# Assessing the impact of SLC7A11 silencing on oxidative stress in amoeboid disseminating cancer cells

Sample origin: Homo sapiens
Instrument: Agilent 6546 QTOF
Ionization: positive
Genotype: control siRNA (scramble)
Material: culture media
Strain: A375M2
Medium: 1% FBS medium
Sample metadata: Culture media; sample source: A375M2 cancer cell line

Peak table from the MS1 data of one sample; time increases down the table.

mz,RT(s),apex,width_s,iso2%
828.602,702,1.1e4,4,-
828.491,702,8.9e3,5,-
828.546,702,8.6e3,4,-
877.228,702,7.7e3,7,-
745.741,705,7.5e3,6,-
791.623,706,6.6e3,6,-
158.958,709,7.3e3,16,-
1442.196,710,6.8e3,9,-
273.087,713,1.1e4,4,-
217.130,721,1.4e4,5,-
105.043,721,1.0e4,5,-
192.099,721,9.8e3,4,-
146.094,722,4.4e4,7,-
117.055,722,2.7e4,6,-
335.093,722,2.6e4,6,-
172.073,722,2.5e4,6,-
129.067,722,2.4e4,6,-
107.047,722,1.6e4,6,-
203.114,722,1.5e4,6,-
505.037,722,1.2e4,6,-
263.135,722,1.2e4,6,-
104.055,722,1.1e4,4,-
619.197,722,1.0e4,4,-
131.047,722,9.7e3,4,-
144.078,722,9.1e3,4,-
128.060,722,9.1e3,4,-
331.203,731,7.0e3,9,-
196.904,736,9.1e3,41,-
118.918,736,6.1e3,16,-
158.958,738,7.4e3,19,-
399.193,739,1.1e4,4,-
214.914,741,8.9e3,39,-
274.087,745,7.3e3,17,-
201.066,748,8.3e3,7,-
663.169,749,3.2e4,10,15
482.155,749,2.9e4,8,-
657.224,749,1.4e4,23,-
307.095,750,1.5e4,9,-
482.155,770,3.0e4,6,-
307.095,770,1.5e4,7,-
404.120,770,6.6e3,10,-
1072.406,772,1.1e4,7,-
1429.212,772,7.7e3,9,-
1222.607,773,4.2e4,6,-
1069.407,773,3.8e4,7,-
1222.751,773,3.1e4,6,-
1069.281,773,2.8e4,6,-
950.807,773,2.4e4,6,-
1070.026,773,2.2e4,7,-
1425.366,773,2.1e4,7,-
1425.386,773,1.9e4,8,-
1222.889,773,1.8e4,5,-
950.696,773,1.7e4,6,-
1426.369,773,1.7e4,7,-
1070.156,773,1.6e4,6,-
1225.464,773,1.5e4,8,-
1221.758,773,1.4e4,10,-
1225.173,773,1.3e4,6,-
1429.199,773,1.2e4,7,-
1072.282,773,1.2e4,5,-
1069.152,773,1.2e4,6,-
1225.592,773,1.1e4,6,-
1429.864,773,1.0e4,8,-
1247.607,773,9.5e3,8,-
1227.883,773,9.0e3,6,-
1074.531,773,9.0e3,6,-
1225.610,773,8.9e3,7,-
1225.762,773,8.8e3,6,-
1455.195,773,8.7e3,7,-
1222.370,773,8.7e3,7,-
1433.024,773,8.6e3,9,-
1247.320,773,8.5e3,7,-
1074.282,773,8.4e3,5,-
1074.394,773,8.4e3,5,-
1228.022,773,8.2e3,4,-
953.362,773,8.1e3,5,-
1227.732,773,7.9e3,5,-
1455.512,773,7.2e3,5,-
1455.206,773,7.2e3,7,-
1433.051,773,6.9e3,4,-
953.468,773,6.5e3,5,-
1225.900,773,6.5e3,7,-
1455.531,773,6.3e3,8,-
1432.370,773,6.3e3,7,-
1228.325,773,6.1e3,4,-
1221.892,774,3.2e4,6,-
1425.891,774,2.4e4,7,-
1070.037,774,1.8e4,7,-
951.143,774,1.6e4,6,-
950.580,774,1.5e4,4,-
1221.742,774,1.5e4,7,-
1225.317,774,1.4e4,10,-
1070.170,774,1.0e4,7,-
1225.030,774,9.5e3,6,-
1072.160,774,9.1e3,4,-
1247.457,774,8.9e3,5,-
1225.743,774,8.7e3,8,-
1425.189,774,8.7e3,9,-
1074.653,774,8.4e3,4,-
1454.866,774,8.4e3,4,-
1425.209,774,8.3e3,7,-
1227.444,774,8.1e3,7,-
1197.736,774,7.5e3,7,-
1455.040,774,7.2e3,8,-
1222.536,774,7.0e3,5,-
1429.041,774,6.8e3,8,-
1426.088,774,6.8e3,6,-
1225.042,774,6.6e3,5,-
1225.884,774,6.5e3,5,-
1455.377,774,6.5e3,6,-
1072.649,774,6.1e3,6,-
291.115,775,3.3e4,6,-
176.067,775,1.2e4,11,-
1426.236,775,1.2e4,7,-
209.113,775,9.9e3,4,-
1426.567,775,9.5e3,6,-
1225.187,775,8.6e3,8,-
1247.164,775,7.6e3,7,-
230.044,776,3.2e4,11,-
1183.301,776,3.0e4,8,50
795.069,776,8.4e3,11,-
625.125,776,7.7e3,10,-
1433.359,776,6.4e3,5,-
201.065,777,3.2e4,10,-
114.035,777,2.9e4,11,-
619.117,777,2.7e4,9,28
304.091,777,1.5e4,10,-
158.024,777,1.4e4,11,-
220.039,777,9.2e3,11,-
1085.284,777,7.3e3,13,-
444.112,777,7.2e3,7,-
1240.331,778,9.8e3,8,-
1240.169,778,9.6e3,9,-
1085.295,778,7.5e3,6,-
1446.884,778,6.8e3,7,-
1239.766,778,6.3e3,8,-
1161.318,779,1.4e4,10,41
217.060,779,1.3e4,11,-
1240.187,779,1.0e4,11,-
1240.040,779,8.8e3,12,-
1161.340,779,6.4e3,9,-
1239.613,779,6.1e3,8,-
1240.317,780,1.0e4,14,-
425.130,780,9.0e3,8,-
257.055,780,8.5e3,11,-
1239.900,780,8.5e3,5,-
1446.218,780,7.4e3,8,-
277.136,781,2.2e4,5,-
1085.154,781,8.2e3,10,-
1085.038,781,8.2e3,6,-
1446.539,781,7.7e3,12,-
1239.882,782,7.9e3,9,-
334.171,782,7.3e3,4,-
1446.377,782,6.1e3,14,-
523.171,783,1.3e4,7,-
1240.052,783,7.6e3,18,-
356.152,783,7.3e3,7,-
1240.338,783,6.7e3,7,-
483.178,783,6.4e3,4,-
1446.704,783,6.1e3,10,-
371.234,787,2.6e4,6,-
389.244,792,7.6e3,14,-
338.152,802,1.2e4,5,-
346.253,804,3.1e4,5,-
367.126,804,1.4e4,6,-
389.107,804,8.7e3,4,-
290.112,805,1.4e4,5,-
287.301,806,8.3e3,5,-
269.131,807,7.7e3,7,-
190.083,808,1.2e4,5,-
371.234,810,2.1e4,5,-
198.950,811,6.2e3,6,-
186.019,812,1.4e4,7,-
373.054,813,4.5e4,6,-
379.063,813,2.6e4,7,-
713.156,813,2.5e4,5,-
307.106,813,2.4e4,7,-
354.073,813,2.2e4,6,-
883.100,813,1.5e4,4,-
735.137,813,1.5e4,5,-
549.008,813,1.4e4,7,-
1047.247,813,1.4e4,4,-
253.127,813,1.4e4,6,-
142.029,813,1.3e4,6,-
1041.232,813,1.3e4,4,-
239.075,813,1.2e4,6,-
181.070,813,1.0e4,5,-
345.052,813,9.4e3,5,-
521.120,813,9.4e3,4,-
266.543,813,8.7e3,4,-
251.112,813,8.2e3,4,-
707.141,813,7.7e3,4,-
138.020,813,6.6e3,4,-
1042.251,813,6.3e3,4,-
153.997,813,6.2e3,5,-
403.076,813,5.9e3,4,-
419.051,814,1.8e4,8,-
389.108,814,1.5e4,4,-
753.145,814,8.2e3,4,-
170.042,814,6.6e3,4,-
